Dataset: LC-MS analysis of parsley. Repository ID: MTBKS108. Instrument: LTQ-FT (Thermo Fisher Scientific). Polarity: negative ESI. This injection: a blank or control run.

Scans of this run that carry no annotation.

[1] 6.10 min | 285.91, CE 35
239.85 (100), 257.60 (3)

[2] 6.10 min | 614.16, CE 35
217.97 (13), 263.65 (6), 306.18 (16), 524.57 (29), 538.80 (59), 567.85 (100), 568.69 (61), 569.87 (77), 592.67 (39), 596.96 (13)

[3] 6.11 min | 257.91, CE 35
167.99 (19), 185.03 (6), 190.01 (17), 196.10 (3), 211.10 (9), 211.92 (100), 214.07 (54), 219.97 (28), 221.86 (15), 229.05 (11), 229.83 (39), 239.92 (98), 242.89 (3)

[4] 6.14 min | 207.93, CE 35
145.92 (92), 161.82 (9), 163.06 (10), 163.83 (100)

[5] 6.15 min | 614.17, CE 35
467.92 (86), 469.95 (58), 479.72 (37), 518.00 (29), 524.00 (100), 524.89 (57), 525.67 (16), 527.05 (35), 551.71 (15), 568.01 (15), 568.96 (12), 569.67 (31), 571.75 (18), 590.76 (49), 591.81 (45)

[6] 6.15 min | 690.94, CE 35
539.06 (42), 544.93 (22), 557.78 (21), 601.26 (10), 644.78 (100), 646.52 (19), 647.62 (12), 658.57 (13), 667.85 (85), 668.58 (66), 673.76 (40)

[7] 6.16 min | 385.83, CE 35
311.99 (3), 339.90 (100), 358.06 (5), 368.00 (3)

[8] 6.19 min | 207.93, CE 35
145.88 (86), 161.98 (7), 163.22 (7), 163.88 (100)

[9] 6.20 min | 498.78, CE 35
190.82 (22), 219.02 (4), 265.09 (3), 307.78 (7), 352.99 (100), 409.01 (5), 413.87 (5), 452.97 (8), 466.74 (10), 476.09 (14), 480.73 (2), 481.38 (3), 484.65 (10)

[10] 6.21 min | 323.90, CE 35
224.06 (4), 233.92 (100), 251.26 (2), 252.01 (5), 261.92 (74), 267.44 (10), 278.01 (3), 279.09 (4), 279.75 (25), 295.96 (3), 306.04 (8)

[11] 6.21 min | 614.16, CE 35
270.14 (10), 307.78 (18), 467.99 (4), 469.13 (15), 524.02 (100), 525.86 (4), 555.08 (4), 567.74 (49), 569.93 (30), 576.56 (6), 578.71 (23), 583.24 (13), 595.97 (13), 606.80 (11)

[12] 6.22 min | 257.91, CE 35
196.06 (3), 210.97 (15), 212.00 (12), 214.01 (18), 219.71 (11), 221.95 (23), 237.78 (3), 240.01 (100)
